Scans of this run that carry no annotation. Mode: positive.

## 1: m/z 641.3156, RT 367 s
m/z (Th)	INTENSITY
124.0754	178
166.0850	193
180.1011	1000
206.0822	133
207.0804	116
208.0966	107
209.0986	101
262.1033	105
280.1195	155
293.1507	160
301.1556	116
303.1718	238
308.1125	270
309.1155	110
343.1612	154
393.1617	178
398.2064	350
498.2200	101

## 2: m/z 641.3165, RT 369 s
m/z (Th)	INTENSITY
124.0764	131
148.0755	132
162.0921	183
166.0852	280
180.1011	1000
206.0797	144
208.0964	218
275.1400	161
280.1197	170
301.1571	213
303.1698	476
304.1792	135
308.1095	625
309.1147	197
393.1689	146
398.2097	546
429.1667	245
466.2304	134

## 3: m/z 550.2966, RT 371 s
m/z (Th)	INTENSITY
124.0738	441
138.0895	1000
147.1214	270
166.0872	428
180.0996	515
181.1055	264
261.1406	235
265.1089	233
289.1510	316
343.1655	322
363.1828	268
389.1978	324
403.2120	308
418.6650	282
419.2081	469
426.2063	344
487.7568	495
488.2575	374

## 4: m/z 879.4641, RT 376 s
m/z (Th)	INTENSITY
177.0524	81
215.0980	72
291.1393	85
343.1625	114
351.0845	91
463.2021	110
507.2334	77
508.2397	72
587.2866	99
589.3028	91
591.3156	111
629.2994	72
630.3000	74
631.3102	1000
632.3212	439
633.3245	96
877.4485	173
879.4635	841

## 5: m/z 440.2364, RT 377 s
m/z (Th)	INTENSITY
110.0604	235
124.0754	1000
125.0816	285
145.0325	176
149.0995	132
162.0910	132
166.0835	381
177.0545	200
180.1015	264
229.1178	150
250.1424	158
283.1409	130
307.0996	126
323.1340	128
343.1674	287
344.1663	156
371.2591	147
434.1993	229

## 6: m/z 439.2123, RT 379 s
m/z (Th)	INTENSITY
108.0806	188
110.0606	293
122.0983	183
124.0762	1000
125.0814	462
145.0270	232
166.0854	384
177.0517	391
178.0837	199
180.1007	272
181.1043	352
257.1186	233
271.1501	253
283.1403	248
289.1520	191
316.1510	290
343.1674	295
344.1702	209

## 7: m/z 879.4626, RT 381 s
m/z (Th)	INTENSITY
180.1007	82
303.1686	106
343.1608	88
355.2627	170
439.1863	79
463.2062	101
464.2145	133
465.2155	208
587.2847	316
589.3000	284
590.3010	145
591.3143	114
592.3020	75
631.3126	759
632.3162	244
633.3155	147
755.3802	89
879.4619	1000

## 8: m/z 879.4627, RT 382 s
m/z (Th)	INTENSITY
355.2596	110
371.2661	74
463.2122	76
464.2173	255
465.2216	160
466.2287	93
506.2345	73
508.2468	76
587.2884	229
588.2821	188
589.2977	387
590.3006	82
591.3092	76
631.3126	1000
632.3146	273
754.3839	91
755.3843	68
879.4625	864

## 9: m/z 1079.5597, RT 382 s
m/z (Th)	INTENSITY
166.0854	333
167.0903	52
180.1005	79
273.1567	89
291.1691	1000
292.1715	179
293.1759	33
301.1492	49
303.1683	318
304.1718	56
305.1499	120
306.1507	31
482.2222	45
589.2903	37
591.3159	101
607.3101	576
608.3150	209
609.3220	64

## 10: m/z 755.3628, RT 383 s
m/z (Th)	INTENSITY
124.0768	92
180.1007	131
208.0969	87
268.1320	1000
269.1347	242
280.1321	208
301.1550	379
302.1559	124
338.1227	128
343.1646	798
344.1680	178
393.2137	96
403.2005	99
443.1994	116
568.2833	160
591.3170	289
592.3149	145
630.2793	120

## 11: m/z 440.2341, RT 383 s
m/z (Th)	INTENSITY
109.1008	151
124.0757	1000
125.0815	249
166.0855	253
167.0890	117
168.1033	143
177.0549	485
179.1028	95
180.1015	207
190.0863	109
225.1649	123
274.1211	104
288.1467	101
294.1497	143
314.1448	100
317.1630	103
332.1744	122
438.2961	101

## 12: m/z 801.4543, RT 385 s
m/z (Th)	INTENSITY
148.1124	142
165.1378	64
166.0849	104
180.1007	396
181.1042	111
209.1264	159
291.1670	83
292.1771	55
303.1696	1000
304.1725	172
374.2071	226
375.2170	80
387.2133	415
388.2177	112
499.2891	152
511.2915	728
512.2917	274
676.3693	128

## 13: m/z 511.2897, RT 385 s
m/z (Th)	INTENSITY
157.1046	243
166.0855	216
173.1194	216
179.1081	227
180.1003	339
193.1189	202
211.1450	220
251.1745	200
273.1808	202
278.2126	239
288.1415	196
338.1542	208
343.1648	367
365.2044	202
413.2611	1000
414.2601	233
431.2756	347
491.1944	206

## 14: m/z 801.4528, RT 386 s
m/z (Th)	INTENSITY
148.1111	225
180.1012	560
181.1051	62
192.1006	54
209.1278	188
291.1687	173
301.1501	58
303.1693	1000
304.1715	202
374.2072	334
387.2145	415
388.2160	109
499.2893	176
500.2975	84
511.2901	779
512.2916	273
676.3683	151
677.3739	61

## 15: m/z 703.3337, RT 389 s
m/z (Th)	INTENSITY
290.1023	132
292.1154	32
343.1651	1000
344.1674	156
345.1703	22
415.1842	33
453.1648	59
454.1691	72
455.1786	86
456.1832	25
466.2307	106
467.2398	124
578.2489	153
579.2513	56
591.3171	568
592.3199	170
593.3233	22
703.3312	68

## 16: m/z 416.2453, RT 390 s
m/z (Th)	INTENSITY
115.0559	174
121.1010	254
124.0745	224
132.0095	653
145.1033	173
147.1149	261
166.0855	609
184.1156	240
187.0771	307
188.0789	167
230.1189	1000
231.1238	277
251.1530	213
255.1460	193
294.1356	795
295.1382	213
302.1392	232
343.1717	288

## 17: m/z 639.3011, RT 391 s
m/z (Th)	INTENSITY
124.0762	177
166.0853	198
209.1268	182
222.1130	297
301.1541	1000
302.1571	240
303.1312	242
328.1396	250
329.1502	362
371.1589	233
411.1526	166
413.1709	175
429.1642	874
430.1638	356
431.1807	854
432.1871	185
516.2296	462
639.2999	405

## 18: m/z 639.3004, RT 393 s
m/z (Th)	INTENSITY
166.0872	197
180.1019	358
209.1279	228
222.1126	236
223.1054	199
301.1519	1000
302.1588	272
303.1633	178
329.1484	281
343.1628	197
371.1577	199
413.1723	264
429.1633	785
430.1664	204
431.1792	648
432.1813	245
516.2313	356
639.2958	308

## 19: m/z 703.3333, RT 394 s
m/z (Th)	INTENSITY
290.1021	203
292.1159	92
343.1638	1000
344.1660	190
381.1436	157
415.1847	83
453.1645	400
454.1700	327
455.1791	380
456.1835	106
466.2322	124
467.2366	96
578.2474	737
579.2525	330
580.2569	75
591.3153	559
592.3190	145
703.3322	313

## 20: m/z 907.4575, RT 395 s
m/z (Th)	INTENSITY
180.0995	93
294.1292	68
305.1533	105
333.1611	74
355.2562	71
403.2497	74
423.2211	74
464.2760	68
501.2393	68
501.3358	76
509.2608	70
591.3200	124
617.2381	68
631.3055	139
659.3036	577
660.3080	297
783.3784	76
907.4544	1000

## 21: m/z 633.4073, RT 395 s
m/z (Th)	INTENSITY
124.0757	275
166.0850	391
180.0996	381
200.1279	188
220.0972	365
223.1065	385
246.1282	319
271.1438	233
272.1436	265
289.1529	247
301.1505	650
303.1695	212
343.1616	270
388.2827	1000
389.2870	521
394.2719	221
543.3738	333
633.4072	263

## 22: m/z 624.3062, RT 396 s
m/z (Th)	INTENSITY
299.1385	58
301.1537	84
333.1830	39
374.1275	40
393.9683	48
413.9775	34
414.1756	54
468.2124	122
469.2167	41
475.9899	43
477.9874	50
498.2101	52
540.0052	145
558.0165	54
587.2845	68
605.3004	41
622.0291	1000
624.3022	32

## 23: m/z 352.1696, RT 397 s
m/z (Th)	INTENSITY
110.0612	386
119.0854	235
121.0992	306
124.0742	1000
125.0824	326
126.0915	506
159.1177	291
166.0853	351
213.1629	329
284.1455	258
290.1007	277
293.1288	249
311.1308	253
323.1345	291
324.1400	224
325.1522	338
343.1633	917
344.1670	503

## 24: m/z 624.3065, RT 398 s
m/z (Th)	INTENSITY
124.0747	39
180.1009	39
192.1005	97
208.0959	282
209.0998	53
210.1109	156
301.1551	57
333.1788	290
334.1834	68
344.1717	34
455.9907	42
468.2079	45
475.9924	47
477.9908	42
540.0080	143
558.0145	47
605.2925	34
622.0286	1000

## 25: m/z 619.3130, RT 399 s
m/z (Th)	INTENSITY
208.0944	359
210.1121	200
299.1372	530
301.1527	150
331.9536	177
333.1790	203
393.9695	311
413.9774	131
455.9881	197
468.2168	167
475.9949	150
477.9878	247
494.2269	366
495.2336	136
540.0055	1000
558.0194	264
587.2861	484
588.2839	226

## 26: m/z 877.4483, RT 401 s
m/z (Th)	INTENSITY
177.0554	76
291.1671	86
303.1707	80
343.1712	78
357.2545	80
464.2097	80
545.3337	98
586.2722	106
592.3308	78
629.2985	914
630.3047	253
631.3116	378
632.3125	136
752.3547	95
753.3803	122
754.3753	142
755.3915	84
877.4496	1000

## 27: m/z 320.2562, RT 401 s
m/z (Th)	INTENSITY
95.0843	56
107.0922	58
123.1042	62
133.0338	62
143.0896	56
147.1179	65
150.1238	62
155.1160	59
164.0723	62
167.0919	59
206.0513	56
208.1211	76
232.0953	69
239.0832	63
270.0413	72
286.1563	61
309.1136	57
320.2574	1000

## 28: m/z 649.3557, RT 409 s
m/z (Th)	INTENSITY
135.0935	71
166.0854	115
192.1012	91
206.0737	80
234.1115	1000
235.1142	93
236.1259	136
238.1047	211
301.1566	111
339.1298	85
343.1620	179
344.1828	75
359.1950	169
361.1746	71
381.1785	93
382.1920	91
506.2660	111
524.2700	76

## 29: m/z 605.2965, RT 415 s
m/z (Th)	INTENSITY
148.0745	443
166.0840	1000
180.1011	279
194.1164	161
271.1435	227
273.1230	179
273.1617	193
274.1253	177
289.1519	845
290.1592	163
291.1700	292
299.1409	244
301.1519	245
438.1716	159
468.2088	266
564.1412	226
587.2900	170
605.2949	202

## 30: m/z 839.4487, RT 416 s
m/z (Th)	INTENSITY
130.0648	68
166.0853	212
167.0884	55
180.0997	163
236.1232	42
291.1675	300
292.1737	67
295.1436	1000
296.1455	156
297.1444	44
303.1699	308
304.1714	52
420.2263	63
429.2565	56
442.2079	158
443.2204	48
591.3135	57
839.4433	45

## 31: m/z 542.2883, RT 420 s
m/z (Th)	INTENSITY
124.0759	43
153.0237	33
162.1118	1000
163.1155	109
164.1154	30
180.1012	40
184.1388	28
241.1621	27
290.1617	29
339.1703	59
343.1635	38
344.1807	27
355.1993	33
355.2583	37
381.1845	31
416.2411	31
483.2089	123
540.2455	27

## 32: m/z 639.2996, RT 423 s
m/z (Th)	INTENSITY
180.0995	303
181.1043	103
257.1262	70
289.1457	113
301.1537	1000
302.1571	202
303.1635	145
329.1514	80
343.1657	85
345.1442	112
346.1451	122
413.1710	107
429.1669	251
430.1658	135
431.1772	390
432.1840	124
516.2316	203
639.3052	113

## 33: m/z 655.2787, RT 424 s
m/z (Th)	INTENSITY
107.0825	108
124.0737	113
149.0919	159
153.0868	127
180.1009	400
202.0813	215
209.1262	159
289.1512	117
301.0910	110
301.1547	259
314.1613	142
325.1454	165
343.1679	127
355.1273	135
428.0590	112
461.6729	117
619.2793	118
655.2711	1000

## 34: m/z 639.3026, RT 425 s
m/z (Th)	INTENSITY
166.0842	115
180.1016	290
273.1618	107
285.1211	122
301.1526	1000
302.1565	234
303.1664	190
328.1423	118
329.1486	250
346.1443	121
355.2599	363
413.1719	150
429.1651	416
430.1670	162
431.1797	577
432.1850	168
516.2361	271
639.3035	161

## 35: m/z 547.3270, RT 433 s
m/z (Th)	INTENSITY
124.0757	96
134.0950	80
136.0750	61
138.0954	52
164.0766	53
166.0835	60
180.1010	1000
181.1046	55
223.1662	73
241.1285	69
255.1458	134
256.1472	58
257.1622	125
272.1525	55
297.1580	206
298.1684	85
303.1687	186
422.2397	85

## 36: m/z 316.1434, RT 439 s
m/z (Th)	INTENSITY
113.9667	86
121.0945	159
124.0751	135
132.0132	105
133.0944	97
135.1073	99
138.0959	83
160.0369	87
166.0830	103
170.0718	87
180.0999	1000
181.1069	139
194.0499	98
196.0608	112
204.0320	263
222.0429	282
240.0571	178
258.0658	97

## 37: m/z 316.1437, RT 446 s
m/z (Th)	INTENSITY
91.0537	83
95.0857	93
105.0680	125
109.1014	87
120.0782	148
123.1156	81
124.0750	117
133.1018	86
135.1152	90
138.0943	106
180.1017	1000
181.1047	123
204.0312	269
206.0510	87
222.0446	332
240.0540	196
263.2360	119
314.3359	182

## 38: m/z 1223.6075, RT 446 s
m/z (Th)	INTENSITY
303.1756	65
304.1757	37
329.1335	38
347.1264	76
348.1297	37
365.1398	69
506.2085	33
508.2141	130
509.2141	40
525.1990	36
615.3177	57
631.2808	1000
631.4439	32
632.2825	411
633.2815	138
634.2877	36
635.2748	31
1223.6056	334

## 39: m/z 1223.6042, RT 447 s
m/z (Th)	INTENSITY
155.0693	82
303.1705	45
304.1709	37
313.1624	30
329.1199	39
347.1285	79
365.1360	48
452.1902	92
506.1961	75
508.2105	151
509.2209	56
615.3129	38
631.2815	1000
632.2827	444
633.2889	108
634.2892	34
699.3762	33
1223.6040	193

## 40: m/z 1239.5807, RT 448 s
m/z (Th)	INTENSITY
155.0716	53
177.0684	33
303.1660	36
522.1690	104
524.1730	62
592.2911	53
615.3155	42
616.3103	35
645.2606	165
646.2461	79
646.2588	62
647.2542	1000
648.2591	524
648.6008	34
649.2601	132
695.3029	34
725.7676	34
1038.3613	38

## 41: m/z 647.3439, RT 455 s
m/z (Th)	INTENSITY
192.1038	129
234.1128	626
235.1146	83
236.1270	94
255.1520	82
299.1444	85
314.1616	121
315.1704	386
316.1769	151
339.1688	94
343.1643	121
344.1686	73
357.1804	1000
358.1837	188
359.1939	93
360.2002	98
504.2508	85
520.2401	78

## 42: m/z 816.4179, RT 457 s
m/z (Th)	INTENSITY
291.1679	153
301.1556	267
303.1696	170
522.2650	150
523.2648	335
525.2828	218
550.2544	150
566.2523	301
567.2579	270
568.2640	223
591.3086	170
645.3245	479
689.1990	224
690.2044	249
691.3362	1000
692.3358	525
770.4003	211
816.4146	774

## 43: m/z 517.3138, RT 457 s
m/z (Th)	INTENSITY
121.1042	453
135.1138	520
145.1002	552
149.1311	386
189.0876	383
227.1814	368
241.1907	450
277.1425	500
365.3180	476
383.3343	856
429.2344	365
447.2464	427
463.2857	874
465.2483	549
499.3573	400
515.2963	570
515.3737	377
517.3141	1000

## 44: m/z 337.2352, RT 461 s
m/z (Th)	INTENSITY
95.0864	90
107.0516	84
117.0690	89
119.0907	105
121.1057	86
126.0239	105
138.0955	84
149.0835	89
161.0719	89
161.1324	82
180.1057	151
185.1333	148
194.1255	110
248.1270	102
265.1363	89
281.1253	161
307.1403	96
337.2354	1000

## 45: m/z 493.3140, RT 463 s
m/z (Th)	INTENSITY
105.0712	311
119.0870	230
121.1014	214
129.0679	229
147.1135	250
153.0905	218
159.1181	384
165.0926	565
166.0893	278
201.1599	216
229.1214	280
243.1477	241
263.1644	430
281.1750	230
300.1507	238
359.2198	236
491.2922	371
493.3104	1000

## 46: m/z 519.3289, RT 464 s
m/z (Th)	INTENSITY
163.1443	183
166.0843	213
171.1164	152
217.1239	156
250.2556	193
257.1447	177
262.2551	244
290.1622	165
383.3303	156
395.2312	177
414.2361	146
431.2520	260
449.2603	334
450.2720	219
467.2675	305
501.3192	200
517.3157	296
519.3260	1000

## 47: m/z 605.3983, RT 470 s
m/z (Th)	INTENSITY
180.1017	173
299.1378	173
309.2569	365
310.2595	193
355.2626	529
373.2732	299
392.2462	791
392.7528	370
393.2500	302
401.2530	1000
401.7557	677
402.2553	290
410.2556	395
411.2640	233
429.2348	209
447.2406	366
465.2464	224
466.1947	172

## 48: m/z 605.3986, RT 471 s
m/z (Th)	INTENSITY
149.1298	252
277.2158	362
299.1378	546
303.1700	279
309.2613	872
315.1346	256
355.2596	481
356.2644	265
374.2728	265
392.2469	1000
401.2581	836
401.7546	593
402.2538	249
410.2599	449
410.7531	245
413.2621	427
447.2452	438
464.2185	285

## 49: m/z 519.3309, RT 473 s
m/z (Th)	INTENSITY
121.1008	199
131.0841	219
132.1019	221
166.0917	186
171.1116	244
175.1088	180
211.1506	193
219.1393	218
345.2209	189
350.2234	212
365.3178	199
449.2513	261
486.3447	182
499.3276	173
502.3130	174
503.3311	182
517.3138	657
519.3325	1000

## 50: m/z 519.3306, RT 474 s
m/z (Th)	INTENSITY
132.1003	542
133.0994	148
151.0684	171
161.1313	162
166.0864	153
173.1330	159
185.0985	155
207.1693	164
221.1514	140
262.2484	166
279.1624	219
353.2038	164
371.2335	171
391.2539	135
502.3313	178
517.3229	431
517.3389	237
519.3277	1000

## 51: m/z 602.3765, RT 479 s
m/z (Th)	INTENSITY
180.1038	118
325.2532	113
326.2509	90
371.2605	258
399.2336	111
408.2433	242
408.7437	329
409.2493	107
411.2533	107
417.2487	229
418.2524	101
426.2534	1000
426.7561	500
427.2180	196
427.2581	345
428.2379	125
445.2285	375
463.2394	84

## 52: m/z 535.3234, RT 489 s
m/z (Th)	INTENSITY
95.0859	174
121.1022	186
133.1002	150
139.0786	174
149.1299	170
151.0758	177
157.1019	160
199.1496	161
223.0661	218
233.1548	154
277.1438	203
281.1644	203
313.1635	205
423.2507	155
497.3416	151
517.2810	202
533.3135	241
535.3275	1000

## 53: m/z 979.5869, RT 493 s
m/z (Th)	INTENSITY
155.0707	75
166.0855	71
343.1627	91
535.3183	94
545.3446	152
547.3288	78
548.3390	72
551.2722	75
564.3332	1000
565.3366	375
566.3467	242
591.3260	163
592.3284	100
689.4172	715
689.4910	90
690.4208	405
691.4204	177
958.5442	84

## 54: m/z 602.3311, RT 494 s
m/z (Th)	INTENSITY
122.0592	166
140.0694	136
151.1112	130
152.0754	185
170.0845	126
188.0918	147
206.1018	121
213.0981	109
220.0380	157
250.0475	128
267.1972	147
281.9165	101
294.0672	122
299.2604	1000
300.2610	217
337.2085	136
500.2927	150
518.2895	424

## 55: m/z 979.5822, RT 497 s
m/z (Th)	INTENSITY
155.0755	97
187.1039	87
299.2578	86
303.0961	87
499.2610	78
535.3153	96
546.3235	78
564.3333	1000
565.2617	83
565.3363	375
566.3430	118
567.3455	103
591.3201	134
592.3331	104
689.4193	581
690.4242	214
854.4925	117
855.5233	105

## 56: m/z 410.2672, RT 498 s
m/z (Th)	INTENSITY
95.0499	147
105.0685	158
119.0851	162
135.0832	152
147.1160	248
191.1062	147
201.1665	169
238.2496	301
239.2562	173
247.1713	182
249.1762	139
256.2617	309
263.1998	174
285.1868	150
321.2651	245
357.2799	1000
358.2865	329
410.2613	151

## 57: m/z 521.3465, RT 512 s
m/z (Th)	INTENSITY
105.0692	186
133.1020	197
149.1346	210
163.1503	180
169.1002	230
177.1627	251
184.0672	180
201.1709	197
239.1481	227
263.1653	236
264.1725	232
297.1731	175
299.1348	210
299.1797	177
301.2244	234
485.3376	177
519.3306	680
521.3474	1000

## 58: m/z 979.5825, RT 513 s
m/z (Th)	INTENSITY
173.0753	65
184.0875	59
477.3290	65
521.3555	75
546.3239	80
548.3282	79
564.3338	742
565.3376	323
566.3443	193
591.3216	62
592.3269	100
687.4025	54
689.4207	1000
690.4216	487
691.4341	153
836.4839	78
854.5045	68
855.5048	86

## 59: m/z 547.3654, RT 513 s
m/z (Th)	INTENSITY
105.0702	213
133.0989	218
205.0823	250
215.1818	199
225.1643	188
227.1102	243
261.1347	186
279.1576	209
287.1440	190
345.2737	209
419.3697	221
457.2886	218
463.3513	260
495.3517	190
530.2955	234
531.4057	195
545.3516	1000
547.3668	933

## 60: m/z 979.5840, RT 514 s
m/z (Th)	INTENSITY
215.0173	33
301.1577	33
500.3082	33
520.3495	38
564.3355	569
565.3395	283
566.3484	121
567.3525	44
591.3248	70
592.3240	33
629.3769	36
689.4175	1000
690.4200	418
691.4381	203
692.4290	41
854.4920	73
855.4899	69
856.5361	42

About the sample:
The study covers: Homo sapiens, Rattus norvegicus
Mass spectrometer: maXis
Preparation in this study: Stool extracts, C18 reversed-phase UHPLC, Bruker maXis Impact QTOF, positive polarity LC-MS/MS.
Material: stool
Method: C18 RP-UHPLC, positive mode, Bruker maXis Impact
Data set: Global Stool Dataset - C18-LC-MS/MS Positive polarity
